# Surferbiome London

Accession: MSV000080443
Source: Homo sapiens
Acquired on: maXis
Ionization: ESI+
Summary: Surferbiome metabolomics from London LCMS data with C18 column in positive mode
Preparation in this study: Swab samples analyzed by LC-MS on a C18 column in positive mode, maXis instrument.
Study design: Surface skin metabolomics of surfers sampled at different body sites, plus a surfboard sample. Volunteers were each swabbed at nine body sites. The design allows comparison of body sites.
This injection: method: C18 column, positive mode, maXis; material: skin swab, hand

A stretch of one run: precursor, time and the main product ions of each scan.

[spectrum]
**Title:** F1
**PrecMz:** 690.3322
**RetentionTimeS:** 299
质荷比;相对强度
613.2828;82
495.9435;55
383.2523;54
375.2467;77
375.1799;54
366.2292;60
294.2367;54
253.1606;94
209.1313;57
195.1141;100
171.1176;57
165.1277;58
132.1070;60
119.0854;57

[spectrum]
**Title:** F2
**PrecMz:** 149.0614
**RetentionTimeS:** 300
质荷比;相对强度
149.0607;100
146.0609;3
130.9761;2
126.9646;2
123.0331;2
121.0283;1
119.1136;2
111.1146;2
105.0357;14
104.9559;2
95.0590;2
91.0078;2

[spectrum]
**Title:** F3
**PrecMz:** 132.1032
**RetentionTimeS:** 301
质荷比;相对强度
132.1029;77
121.0347;24
115.9627;23
113.9592;5
107.0475;20
99.0221;24
86.0977;100
74.9330;9

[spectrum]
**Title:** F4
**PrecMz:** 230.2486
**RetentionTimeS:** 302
质荷比;相对强度
230.2492;100
211.0931;18
193.1239;13
169.0460;16
160.9874;18
150.0647;12
149.0540;14
125.1077;15
123.0859;14
113.9677;15
109.0622;13
106.0339;12
100.9922;15
95.0938;15

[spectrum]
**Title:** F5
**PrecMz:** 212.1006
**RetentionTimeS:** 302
质荷比;相对强度
150.0647;13
149.0613;100
105.0342;32

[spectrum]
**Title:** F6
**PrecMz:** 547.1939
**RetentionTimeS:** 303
质荷比;相对强度
493.3217;4
371.2494;5
338.1076;20
337.1039;100
336.2183;5
293.2037;4
234.0899;8
233.0790;19
217.1421;4
213.1131;5
209.1564;4
175.1057;4
134.0927;4

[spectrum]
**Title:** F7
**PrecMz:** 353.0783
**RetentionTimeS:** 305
质荷比;相对强度
353.0801;51
351.2124;100
335.2542;42
334.2539;36
299.1633;36
289.1672;36
285.0344;45
279.1577;36
191.1124;38
178.1359;44
153.0904;51
135.1168;36
111.0872;42
94.0787;36

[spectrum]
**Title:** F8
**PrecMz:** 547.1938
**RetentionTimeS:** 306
质荷比;相对强度
529.3350;12
511.3254;5
493.3096;5
387.2361;8
369.2382;8
359.2412;8
338.1074;27
337.1046;100
245.1380;6
233.0801;13
217.1447;6
171.1011;5
165.1225;4
125.0996;9

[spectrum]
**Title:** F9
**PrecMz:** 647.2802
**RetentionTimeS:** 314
质荷比;相对强度
645.3870;12
611.3643;8
438.1955;20
437.1913;55
338.1051;8
337.1054;100
335.2151;22
333.1430;9
315.1242;16
303.1271;7
239.0945;7
227.1374;7
209.1126;10
149.0624;36

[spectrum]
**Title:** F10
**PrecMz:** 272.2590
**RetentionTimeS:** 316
质荷比;相对强度
272.2602;100
251.1305;7
237.1809;7
227.0942;7
226.1887;8
213.2358;8
184.7875;8
179.1484;10
177.0897;7
155.1099;7
137.1045;7
121.0698;9
117.0571;11
105.0700;8

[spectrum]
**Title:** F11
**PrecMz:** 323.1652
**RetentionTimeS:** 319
质荷比;相对强度
323.1666;100
265.9791;30
234.1456;34
209.1565;30
201.1617;49
199.1368;30
197.1194;31
192.1167;38
176.0832;54
161.0574;32
147.0786;31
134.0950;33
109.0704;38
81.0731;30

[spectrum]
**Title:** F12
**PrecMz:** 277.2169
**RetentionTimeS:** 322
质荷比;相对强度
277.2172;98
259.1537;68
257.0938;67
234.1426;72
233.2188;62
233.1346;100
206.1145;74
192.0892;61
191.0814;63
153.0223;62
147.1148;78
133.1002;73
132.0930;61
91.0550;84

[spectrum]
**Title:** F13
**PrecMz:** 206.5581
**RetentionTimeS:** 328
质荷比;相对强度
204.0537;29
197.0128;42
195.0930;17
195.0499;56
186.0461;19
180.0167;17
179.0040;49
178.1095;17
171.1095;18
162.0004;37
160.9935;40
147.9914;22
141.0922;18
105.0353;100

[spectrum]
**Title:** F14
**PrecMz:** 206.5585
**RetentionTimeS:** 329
质荷比;相对强度
197.0499;15
197.0169;19
196.1206;17
195.0486;36
182.9734;12
179.0008;14
169.1106;14
162.9888;15
160.9939;25
146.0680;13
123.0794;15
107.0845;13
106.0370;12
105.0349;100

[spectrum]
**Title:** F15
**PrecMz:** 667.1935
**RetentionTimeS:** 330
质荷比;相对强度
374.2313;7
373.2295;13
356.0769;5
355.2713;4
355.2276;4
355.0804;13
354.0822;15
353.0798;100
338.1121;5
337.2049;7
337.1094;10
209.0791;5
125.0677;5
92.0690;4

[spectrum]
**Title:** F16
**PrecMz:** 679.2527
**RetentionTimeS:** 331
质荷比;相对强度
677.4357;6
368.2470;5
367.1382;4
366.1403;20
365.1807;8
365.1370;100
338.1096;12
337.1053;46

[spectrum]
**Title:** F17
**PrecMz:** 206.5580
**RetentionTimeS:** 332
质荷比;相对强度
205.0486;17
204.0564;16
197.0581;19
197.0086;17
195.0495;50
194.9430;21
179.0018;30
165.1171;15
162.1345;20
160.9926;26
107.0927;19
105.0347;100
99.0537;16
81.0355;19

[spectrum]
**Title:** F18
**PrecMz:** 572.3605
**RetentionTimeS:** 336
质荷比;相对强度
569.2632;8
555.3690;6
457.2198;12
365.1335;14
338.1103;7
337.1061;100
261.1110;65
259.2466;9
258.3005;7
258.2426;65
189.0940;6
149.0600;10
138.8300;6
75.9881;6

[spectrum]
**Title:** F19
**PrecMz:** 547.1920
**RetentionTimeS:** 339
质荷比;相对强度
545.3528;5
338.1077;17
337.1049;100
233.0775;12

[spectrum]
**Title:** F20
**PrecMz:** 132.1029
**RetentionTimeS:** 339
质荷比;相对强度
132.1042;100
113.9611;10
97.9940;17
89.0291;20
87.1039;14
86.0972;66

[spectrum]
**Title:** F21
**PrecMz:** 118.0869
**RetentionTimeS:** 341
质荷比;相对强度
118.0858;100
101.0240;24
89.1229;16
84.0551;19
78.0166;14

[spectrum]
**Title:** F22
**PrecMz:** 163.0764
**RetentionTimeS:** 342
质荷比;相对强度
163.0777;100
149.0647;14
141.0073;16
121.0762;14
119.0497;22
110.0109;12
105.0347;94
104.9701;5
93.0731;14

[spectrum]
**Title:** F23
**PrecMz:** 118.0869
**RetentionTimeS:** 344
质荷比;相对强度
118.4700;21
118.2407;14
118.0870;100
117.0914;20

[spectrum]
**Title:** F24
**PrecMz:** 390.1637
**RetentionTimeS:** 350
质荷比;相对强度
385.1440;29
367.1478;100
303.1580;17
293.1425;20
287.1888;46
259.1570;17
243.1626;24
241.1446;22
225.1471;17
202.9674;25
201.1533;17
179.1163;16
149.0937;18
141.1772;20

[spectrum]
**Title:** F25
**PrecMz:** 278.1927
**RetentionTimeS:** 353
质荷比;相对强度
276.1680;52
242.1960;39
236.1704;42
233.1380;100
228.0662;48
223.0783;43
209.1945;39
201.0186;43
192.0887;70
173.1416;39
135.1149;44
123.0818;40
117.0745;44
105.0396;54

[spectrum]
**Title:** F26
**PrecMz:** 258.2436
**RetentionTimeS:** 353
质荷比;相对强度
258.2439;100
242.2081;19
241.2377;19
240.2328;20
239.2288;18
223.1303;17
198.1147;23
195.0488;23
184.1127;17
164.0791;30
151.1130;23
143.0496;25
105.0327;39
76.0770;51

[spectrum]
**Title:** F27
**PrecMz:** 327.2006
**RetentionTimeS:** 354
质荷比;相对强度
327.1964;100
325.2341;50
307.1137;51
291.1981;90
231.2290;53
227.0824;50
215.1182;80
191.0825;48
169.2013;59
157.9752;67
143.1066;51
123.0839;52
121.0983;54
105.0660;52

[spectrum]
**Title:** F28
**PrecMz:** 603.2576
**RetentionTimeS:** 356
质荷比;相对强度
366.1422;19
365.1370;100
262.1144;10
261.1107;77
133.0868;5

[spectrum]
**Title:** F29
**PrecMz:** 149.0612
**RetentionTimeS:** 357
质荷比;相对强度
149.0608;100
143.1306;4
131.9359;4
120.0812;6
106.0403;5
105.0329;20

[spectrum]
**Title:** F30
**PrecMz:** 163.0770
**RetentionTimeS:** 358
质荷比;相对强度
163.0763;100
147.1031;5
124.0540;7
107.8595;4
106.0391;12
105.0346;59
93.0675;5
91.0553;7
